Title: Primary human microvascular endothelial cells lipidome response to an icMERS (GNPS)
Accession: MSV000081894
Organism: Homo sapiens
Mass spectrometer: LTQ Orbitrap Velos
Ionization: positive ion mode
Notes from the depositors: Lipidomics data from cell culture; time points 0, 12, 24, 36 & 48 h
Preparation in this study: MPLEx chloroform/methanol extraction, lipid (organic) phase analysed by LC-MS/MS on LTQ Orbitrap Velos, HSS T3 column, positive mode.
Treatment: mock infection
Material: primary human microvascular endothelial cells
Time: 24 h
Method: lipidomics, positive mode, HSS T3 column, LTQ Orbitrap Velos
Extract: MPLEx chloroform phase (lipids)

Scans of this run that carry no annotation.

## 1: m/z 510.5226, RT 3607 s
Large (over 10%):
492.709 / 493.506
Small (up to 10%):
475.489

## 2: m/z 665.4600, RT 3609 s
Large (over 10%):
440.205 / 441.208 / 495.264 / 496.268 / 497.271 / 552.331 / 553.333 / 609.394
Small (up to 10%):
551.325 / 608.391

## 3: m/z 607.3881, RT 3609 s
Large (over 10%):
439.202 / 495.264 / 551.328

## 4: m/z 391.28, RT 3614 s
Large (over 10%):
113.081 / 149.022 / 167.010 / 261.052 / 279.125 / 293.340 / 299.320 / 373.373
Small (up to 10%):
135.146 / 317.355

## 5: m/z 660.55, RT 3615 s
Large (over 10%):
287.239 / 339.311 / 625.492 / 642.703 / 643.577
Small (up to 10%):
269.198 / 361.245

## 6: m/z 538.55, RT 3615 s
Large (over 10%):
239.237 / 267.268 / 538.552
Small (up to 10%):
272.294 / 300.326 / 323.330

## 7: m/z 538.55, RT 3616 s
Large (over 10%):
239.231 / 267.298 / 272.289 / 300.332 / 520.542
Small (up to 10%):
282.311 / 323.343

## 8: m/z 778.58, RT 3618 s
Large (over 10%):
387.328 / 392.299 / 760.616
Small (up to 10%):
184.071 / 637.616

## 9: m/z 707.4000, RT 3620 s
Large (over 10%):
184.099 / 322.023 / 333.382 / 351.412 / 690.274
Small (up to 10%):
651.531 / 688.788

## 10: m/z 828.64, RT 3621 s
Large (over 10%):
184.046 / 309.305 / 643.641

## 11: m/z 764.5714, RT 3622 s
Large (over 10%):
102.127 / 184.073 / 185.077
Small (up to 10%):
186.077

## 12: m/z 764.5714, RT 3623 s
Large (over 10%):
184.063 / 185.034 / 293.344 / 579.663 / 721.600
Small (up to 10%):
186.057 / 584.760 / 623.608 / 639.614 / 746.852

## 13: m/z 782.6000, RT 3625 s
Large (over 10%):
390.390 / 391.355 / 392.331 / 393.321 / 641.605 / 764.661
Small (up to 10%):
389.403 / 394.296 / 763.655

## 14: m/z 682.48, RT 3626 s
Large (over 10%):
297.278 / 311.293 / 312.297 / 313.301
Small (up to 10%):
97.100 / 109.100 / 283.262 / 396.350 / 582.340 / 646.618

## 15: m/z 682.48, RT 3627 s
Large (over 10%):
297.308 / 311.326 / 312.335 / 395.458 / 396.452 / 624.769 / 626.546 / 647.745 / 664.752 / 665.653

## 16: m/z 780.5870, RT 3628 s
Large (over 10%):
389.416 / 390.353 / 391.446 / 392.316 / 639.612 / 762.648
Small (up to 10%):
364.304 / 417.390

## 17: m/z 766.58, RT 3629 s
Large (over 10%):
361.301 / 406.355 / 748.678
Small (up to 10%):
378.308 / 392.341 / 625.595

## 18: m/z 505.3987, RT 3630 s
Large (over 10%):
487.539 / 488.515
Small (up to 10%):
137.117 / 151.131 / 337.338 / 351.435 / 379.356 / 393.483 / 449.438 / 486.469

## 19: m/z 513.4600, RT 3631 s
Large (over 10%):
173.116 / 201.170 / 496.582
Small (up to 10%):
202.091 / 219.163 / 243.215 / 457.480 / 495.604

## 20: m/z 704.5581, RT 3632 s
Large (over 10%):
313.300 / 392.287 / 686.599

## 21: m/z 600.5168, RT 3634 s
Large (over 10%):
383.325 / 411.373 / 439.416
Small (up to 10%):
582.623

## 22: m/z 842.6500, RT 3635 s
Large (over 10%):
184.033 / 185.038 / 657.629
Small (up to 10%):
186.095 / 656.876

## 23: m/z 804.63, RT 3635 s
Large (over 10%):
184.073 / 185.076 / 761.538
Small (up to 10%):
164.008 / 186.077 / 760.531

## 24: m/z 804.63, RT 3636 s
Large (over 10%):
184.031 / 185.016 / 418.314 / 760.634 / 761.571 / 786.669
Small (up to 10%):
387.325 / 420.302 / 663.648 / 680.637

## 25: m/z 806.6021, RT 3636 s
Large (over 10%):
95.085 / 121.101 / 184.073 / 389.305 / 390.276 / 391.320 / 417.335 / 418.307
Small (up to 10%):
292.300 / 320.331

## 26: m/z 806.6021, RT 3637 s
Large (over 10%):
389.461 / 390.321 / 416.365 / 417.441 / 418.361 / 665.681 / 788.730
Small (up to 10%):
184.071 / 444.394 / 762.728

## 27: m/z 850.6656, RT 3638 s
Large (over 10%):
184.053 / 709.705 / 791.634
Small (up to 10%):
255.259 / 480.555

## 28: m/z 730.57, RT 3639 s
Large (over 10%):
364.328 / 367.347 / 392.307 / 418.354 / 712.689
Small (up to 10%):
339.353

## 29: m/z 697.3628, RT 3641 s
Large (over 10%):
305.361 / 323.288 / 339.997 / 679.528 / 680.369

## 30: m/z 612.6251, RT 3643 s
Large (over 10%):
296.331 / 454.461 / 468.477 / 482.492 / 496.508 / 510.523 / 524.539 / 538.554 / 594.618 / 612.628

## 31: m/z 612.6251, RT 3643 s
Large (over 10%):
296.352 / 355.072 / 357.102 / 468.531 / 482.533 / 496.546 / 510.588 / 524.572 / 538.593 / 594.632

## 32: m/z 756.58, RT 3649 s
Large (over 10%):
363.336 / 364.319 / 365.338 / 390.318 / 392.372 / 393.333 / 394.324 / 615.612 / 738.694
Small (up to 10%):
367.363

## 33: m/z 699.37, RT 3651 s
Large (over 10%):
305.357 / 323.350 / 324.384 / 341.998 / 425.403 / 426.466 / 475.390 / 680.651 / 681.857 / 682.475

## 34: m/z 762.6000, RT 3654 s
Large (over 10%):
184.068 / 294.328 / 577.577 / 621.678
Small (up to 10%):
185.059 / 619.636 / 620.681 / 638.654 / 663.520 / 704.675

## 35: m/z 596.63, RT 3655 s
Large (over 10%):
578.715 / 579.694
Small (up to 10%):
340.419 / 560.704 / 561.703

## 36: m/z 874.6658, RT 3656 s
Large (over 10%):
184.048 / 689.761 / 733.693
Small (up to 10%):
688.739 / 814.815 / 815.726 / 856.889

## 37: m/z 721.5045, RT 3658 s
Large (over 10%):
184.076 / 371.071 / 665.236 / 676.799 / 704.777
Small (up to 10%):
340.185 / 580.621 / 688.831 / 702.801 / 703.698

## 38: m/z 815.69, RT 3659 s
Large (over 10%):
184.016 / 185.045 / 797.687
Small (up to 10%):
186.048

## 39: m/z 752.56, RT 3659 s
Large (over 10%):
120.966 / 164.008 / 184.073 / 185.076 / 186.077 / 361.273 / 389.304 / 589.551 / 611.536 / 709.513

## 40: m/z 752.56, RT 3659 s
Large (over 10%):
184.084 / 361.293 / 364.248 / 392.307 / 611.704 / 709.570 / 734.667
Small (up to 10%):
185.103 / 186.046 / 389.429

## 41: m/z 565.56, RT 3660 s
Large (over 10%):
281.295 / 282.279 / 299.305 / 309.326 / 310.310 / 327.336

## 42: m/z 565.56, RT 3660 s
Large (over 10%):
281.322 / 282.285 / 299.321 / 309.350 / 310.297 / 327.335 / 547.540
Small (up to 10%):
548.605

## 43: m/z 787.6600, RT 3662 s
Large (over 10%):
184.062 / 646.666 / 769.718

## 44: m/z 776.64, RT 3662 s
Large (over 10%):
184.073 / 185.077 / 652.599
Small (up to 10%):
186.077

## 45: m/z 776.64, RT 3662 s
Large (over 10%):
184.097 / 185.045 / 652.673 / 733.609
Small (up to 10%):
186.058

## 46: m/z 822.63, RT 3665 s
Large (over 10%):
184.043 / 681.663 / 763.686
Small (up to 10%):
526.474

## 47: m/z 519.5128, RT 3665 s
Large (over 10%):
95.085 / 97.101 / 109.101 / 111.116 / 123.117 / 137.132 / 151.148 / 165.163 / 179.179 / 183.138

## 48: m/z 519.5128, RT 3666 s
Large (over 10%):
323.283 / 351.324 / 365.319 / 379.346 / 393.354 / 407.370 / 421.401 / 435.400 / 483.477 / 501.511

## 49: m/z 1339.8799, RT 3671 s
Large (over 10%):
632.761 / 650.850 / 774.821 / 872.951 / 956.872 / 1118.976 / 1137.096 / 1177.926 / 1268.557 / 1321.872

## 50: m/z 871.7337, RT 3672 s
Large (over 10%):
685.836 / 686.647 / 688.649 / 811.963 / 812.643 / 813.696 / 853.814
Small (up to 10%):
685.040 / 786.829 / 854.947

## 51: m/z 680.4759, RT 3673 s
Large (over 10%):
311.300 / 568.399 / 619.762 / 620.718 / 622.705 / 624.415 / 644.990 / 645.676 / 662.627 / 663.592

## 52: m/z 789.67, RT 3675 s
Large (over 10%):
184.102 / 185.064 / 771.779
Small (up to 10%):
186.073

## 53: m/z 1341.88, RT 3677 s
Large (over 10%):
634.740 / 748.812 / 774.777 / 775.791 / 776.737 / 874.824 / 1119.870 / 1120.972 / 1138.878 / 1323.931

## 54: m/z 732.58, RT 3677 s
Large (over 10%):
184.073 / 339.289 / 340.292 / 341.295 / 367.320 / 368.323 / 369.326 / 393.295 / 591.570
Small (up to 10%):
394.298

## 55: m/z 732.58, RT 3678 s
Large (over 10%):
365.338 / 392.411 / 393.355 / 394.353 / 591.657 / 714.712
Small (up to 10%):
184.102 / 340.325 / 364.313 / 366.320

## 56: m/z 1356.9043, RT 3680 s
Large (over 10%):
760.778 / 789.862 / 791.847 / 813.759 / 839.993 / 1044.785 / 1100.964 / 1155.575
Small (up to 10%):
775.026 / 1181.240

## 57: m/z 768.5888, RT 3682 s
Large (over 10%):
377.362 / 378.300 / 391.374 / 392.320 / 627.582 / 750.690
Small (up to 10%):
184.106 / 364.306 / 406.400

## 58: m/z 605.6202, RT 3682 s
Large (over 10%):
137.089 / 151.116 / 165.187 / 179.205 / 193.187 / 265.259 / 569.627 / 587.620 / 588.719 / 605.620

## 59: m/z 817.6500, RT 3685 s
Large (over 10%):
184.060 / 185.055 / 632.625
Small (up to 10%):
186.072 / 799.775

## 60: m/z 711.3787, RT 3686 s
Large (over 10%):
319.307 / 337.325 / 340.080 / 655.577 / 693.035 / 694.210
Small (up to 10%):
565.622 / 586.694 / 587.683

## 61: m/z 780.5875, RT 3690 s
Large (over 10%):
361.358 / 389.349 / 392.363 / 420.378 / 762.722
Small (up to 10%):
639.687

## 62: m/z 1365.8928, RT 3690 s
Large (over 10%):
127.833 / 184.073 / 197.064 / 310.334 / 325.873 / 671.656 / 969.015 / 997.734 / 998.742 / 999.737

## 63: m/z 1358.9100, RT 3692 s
Large (over 10%):
774.638 / 775.601 / 790.733 / 791.717 / 814.551 / 890.863 / 1156.999 / 1176.752 / 1258.187 / 1341.135

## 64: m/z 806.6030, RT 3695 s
Large (over 10%):
91.054 / 95.085 / 119.085 / 133.101 / 203.179 / 348.362 / 361.273 / 387.289 / 415.320 / 446.339

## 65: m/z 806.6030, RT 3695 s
Large (over 10%):
361.290 / 392.347 / 446.382 / 665.641 / 788.661
Small (up to 10%):
415.376 / 420.322

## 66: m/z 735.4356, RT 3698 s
Large (over 10%):
184.043 / 322.007 / 361.362 / 379.391 / 717.752 / 718.434
Small (up to 10%):
594.612

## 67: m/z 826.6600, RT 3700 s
Large (over 10%):
184.049 / 185.018 / 685.674
Small (up to 10%):
767.621

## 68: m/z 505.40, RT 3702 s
Large (over 10%):
486.904 / 487.544
Small (up to 10%):
109.130 / 111.146 / 123.120 / 125.136 / 137.170 / 365.368 / 421.437 / 488.466

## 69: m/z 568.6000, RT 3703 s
Large (over 10%):
268.271 / 300.326 / 568.601
Small (up to 10%):
267.268 / 296.331 / 301.329 / 312.325 / 550.591

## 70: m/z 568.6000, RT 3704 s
Large (over 10%):
267.292 / 268.309 / 301.341 / 549.630 / 550.671 / 551.708
Small (up to 10%):
312.389 / 505.663

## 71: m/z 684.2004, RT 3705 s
Large (over 10%):
149.045 / 221.084 / 225.043 / 281.051 / 285.009 / 341.017 / 355.070 / 359.028 / 400.984 / 429.088

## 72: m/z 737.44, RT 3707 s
Large (over 10%):
322.026 / 323.985 / 361.417 / 363.450 / 379.372 / 380.401 / 613.646 / 718.873 / 719.739 / 720.430

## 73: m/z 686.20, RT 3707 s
Large (over 10%):
149.044 / 221.084 / 225.043 / 285.009 / 341.017 / 342.017 / 343.015 / 359.028 / 360.028 / 361.025

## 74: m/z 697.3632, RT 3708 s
Large (over 10%):
305.277 / 323.330 / 340.037 / 641.526 / 678.739 / 679.675 / 680.355
Small (up to 10%):
311.305 / 566.741 / 639.668

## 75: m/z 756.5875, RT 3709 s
Large (over 10%):
364.256 / 365.277 / 390.279 / 392.318 / 393.320 / 738.605
Small (up to 10%):
367.316 / 444.406 / 446.328 / 615.590

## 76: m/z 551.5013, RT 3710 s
Large (over 10%):
239.231 / 495.247 / 533.572 / 534.562
Small (up to 10%):
123.107 / 137.086 / 151.190 / 211.270 / 532.647

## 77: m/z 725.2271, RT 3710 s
Large (over 10%):
361.333 / 362.363 / 364.269 / 365.312 / 451.254 / 668.698 / 669.722 / 706.790 / 707.725 / 708.567

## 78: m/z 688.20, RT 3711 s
Large (over 10%):
149.045 / 221.084 / 342.017 / 343.015 / 344.015 / 345.014 / 357.067 / 361.026 / 362.026 / 431.087

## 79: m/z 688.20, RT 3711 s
Large (over 10%):
255.257 / 283.238 / 311.339 / 357.079 / 430.135 / 431.104 / 432.124 / 433.103 / 670.804 / 671.646

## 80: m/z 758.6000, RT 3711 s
Large (over 10%):
184.073 / 366.307 / 394.338 / 395.342
Small (up to 10%):
95.085 / 97.101 / 365.303 / 367.312 / 393.334 / 617.586

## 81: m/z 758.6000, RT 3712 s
Large (over 10%):
365.315 / 393.346 / 394.352 / 617.653
Small (up to 10%):
184.074 / 364.301 / 366.317 / 392.337 / 740.713

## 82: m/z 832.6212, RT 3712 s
Large (over 10%):
184.073 / 348.362 / 361.273 / 387.288 / 446.338
Small (up to 10%):
91.054 / 95.085 / 119.085 / 133.101 / 472.353

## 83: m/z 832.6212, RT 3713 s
Large (over 10%):
387.293 / 446.375 / 472.380 / 814.693
Small (up to 10%):
361.301 / 418.322 / 444.428 / 691.620

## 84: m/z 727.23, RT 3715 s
Large (over 10%):
365.331 / 388.345 / 419.299 / 475.415 / 586.663 / 669.568 / 670.669 / 671.546 / 708.764 / 709.797

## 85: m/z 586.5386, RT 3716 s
Large (over 10%):
313.266 / 408.471 / 469.544 / 523.601 / 551.451 / 567.703 / 568.627 / 569.479
Small (up to 10%):
357.328 / 468.650

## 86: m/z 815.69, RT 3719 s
Large (over 10%):
184.114 / 185.089 / 630.686 / 797.815
Small (up to 10%):
186.102

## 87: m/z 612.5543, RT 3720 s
Large (over 10%):
264.268 / 324.362 / 352.393 / 384.383 / 412.414 / 440.445 / 454.460 / 482.492 / 566.586 / 594.617

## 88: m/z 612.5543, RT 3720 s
Large (over 10%):
264.311 / 313.305 / 339.324 / 412.444 / 482.537 / 566.615 / 577.591 / 594.734 / 595.601
Small (up to 10%):
384.410

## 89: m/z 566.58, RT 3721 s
Large (over 10%):
267.301 / 300.346 / 548.635 / 549.605
Small (up to 10%):
268.292 / 282.327

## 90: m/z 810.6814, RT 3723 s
Large (over 10%):
184.032 / 630.599 / 669.651 / 750.578 / 751.585 / 792.670
Small (up to 10%):
468.544 / 648.630 / 668.712

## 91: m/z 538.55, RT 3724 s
Large (over 10%):
239.254 / 267.297 / 485.505 / 503.553 / 520.708 / 521.546
Small (up to 10%):
167.156 / 254.252 / 300.369 / 464.652

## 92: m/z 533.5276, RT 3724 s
Large (over 10%):
95.085 / 97.101 / 109.101 / 113.059 / 123.117 / 137.096 / 137.132 / 151.148 / 155.107 / 533.521

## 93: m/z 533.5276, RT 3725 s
Large (over 10%):
267.259 / 281.243 / 309.316 / 323.326 / 337.318 / 351.347 / 365.369 / 393.389 / 407.447 / 515.559

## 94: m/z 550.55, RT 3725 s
Large (over 10%):
123.166 / 239.198 / 494.725 / 495.407 / 532.652 / 533.552
Small (up to 10%):
137.113 / 211.253 / 221.206 / 267.272

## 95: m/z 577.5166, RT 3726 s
Large (over 10%):
95.085 / 97.101 / 109.101 / 111.117 / 121.101 / 123.117 / 135.117 / 239.237 / 265.252 / 577.517

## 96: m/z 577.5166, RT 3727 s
Large (over 10%):
151.163 / 239.267 / 247.224 / 265.272 / 313.305 / 321.264 / 521.486 / 541.586 / 558.566 / 559.610

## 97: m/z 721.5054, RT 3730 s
Large (over 10%):
184.073 / 185.077 / 365.340 / 366.344
Small (up to 10%):
124.999

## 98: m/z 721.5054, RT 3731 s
Large (over 10%):
184.069 / 336.042 / 365.388 / 366.405 / 580.630 / 591.416 / 592.628 / 702.899 / 703.791 / 704.710

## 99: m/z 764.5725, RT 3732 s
Large (over 10%):
184.066 / 185.124 / 465.367 / 467.374 / 491.366 / 493.457 / 575.514 / 579.551 / 729.739 / 747.696

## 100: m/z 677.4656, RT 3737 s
Large (over 10%):
439.202 / 509.281 / 565.343 / 566.347 / 621.406
Small (up to 10%):
383.140

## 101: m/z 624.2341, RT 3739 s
Large (over 10%):
147.065 / 149.045 / 207.032 / 221.084 / 225.043 / 239.095 / 281.051 / 295.102 / 299.061
Small (up to 10%):
369.121

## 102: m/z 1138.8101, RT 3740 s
Large (over 10%):
632.747 / 633.733 / 634.748 / 959.002 / 1120.962
Small (up to 10%):
651.920 / 652.871 / 796.830 / 977.018

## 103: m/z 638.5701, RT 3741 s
Large (over 10%):
339.306 / 353.368 / 354.382 / 603.610 / 620.709 / 621.599
Small (up to 10%):
283.287 / 311.323 / 424.469 / 619.950

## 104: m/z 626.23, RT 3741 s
Large (over 10%):
149.045 / 221.084 / 222.084 / 223.080 / 225.043 / 227.039 / 239.094 / 281.051 / 295.102 / 297.100

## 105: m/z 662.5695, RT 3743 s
Large (over 10%):
287.256 / 341.331 / 361.284 / 627.571 / 644.839 / 645.616
Small (up to 10%):
269.263

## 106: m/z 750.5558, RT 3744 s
Large (over 10%):
184.062 / 185.039 / 361.283 / 364.335 / 387.315 / 390.273 / 451.433 / 603.577 / 609.703 / 732.804

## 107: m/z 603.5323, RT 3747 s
Large (over 10%):
236.255 / 247.264 / 264.328 / 265.265 / 321.317 / 339.335 / 529.541 / 547.537 / 584.639 / 585.631

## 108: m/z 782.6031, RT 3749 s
Large (over 10%):
364.277 / 392.310 / 419.376 / 641.595 / 764.612
Small (up to 10%):
390.299

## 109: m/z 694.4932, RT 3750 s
Large (over 10%):
307.304 / 309.273 / 620.760 / 634.744 / 636.695 / 638.604 / 659.640 / 675.703 / 676.741 / 677.623

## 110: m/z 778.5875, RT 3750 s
Large (over 10%):
102.127 / 184.073 / 365.341 / 387.289 / 654.613
Small (up to 10%):
146.981 / 185.076 / 389.305 / 392.291 / 653.601

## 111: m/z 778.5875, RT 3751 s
Large (over 10%):
387.318 / 390.357 / 392.315 / 593.663 / 637.634 / 653.658 / 654.674 / 735.504 / 743.678 / 760.749

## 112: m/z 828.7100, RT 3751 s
Large (over 10%):
124.999 / 184.073 / 185.076

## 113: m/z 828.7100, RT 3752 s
Large (over 10%):
184.108 / 185.059 / 687.760 / 810.821
Small (up to 10%):
643.670

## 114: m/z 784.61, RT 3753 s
Large (over 10%):
391.394 / 392.355 / 393.313 / 394.258 / 643.619 / 766.670
Small (up to 10%):
184.062 / 765.685

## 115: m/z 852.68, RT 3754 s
Large (over 10%):
184.028 / 711.737 / 835.407
Small (up to 10%):
793.752

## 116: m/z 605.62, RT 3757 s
Large (over 10%):
137.095 / 151.096 / 193.212 / 265.229 / 266.279 / 549.523 / 569.640 / 586.674 / 587.643 / 588.662

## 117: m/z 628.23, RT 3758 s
Large (over 10%):
223.093 / 269.233 / 287.232 / 297.070 / 341.345 / 342.321 / 371.230 / 373.156 / 609.661 / 611.055

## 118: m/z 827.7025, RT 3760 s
Large (over 10%):
184.053 / 686.754 / 809.812
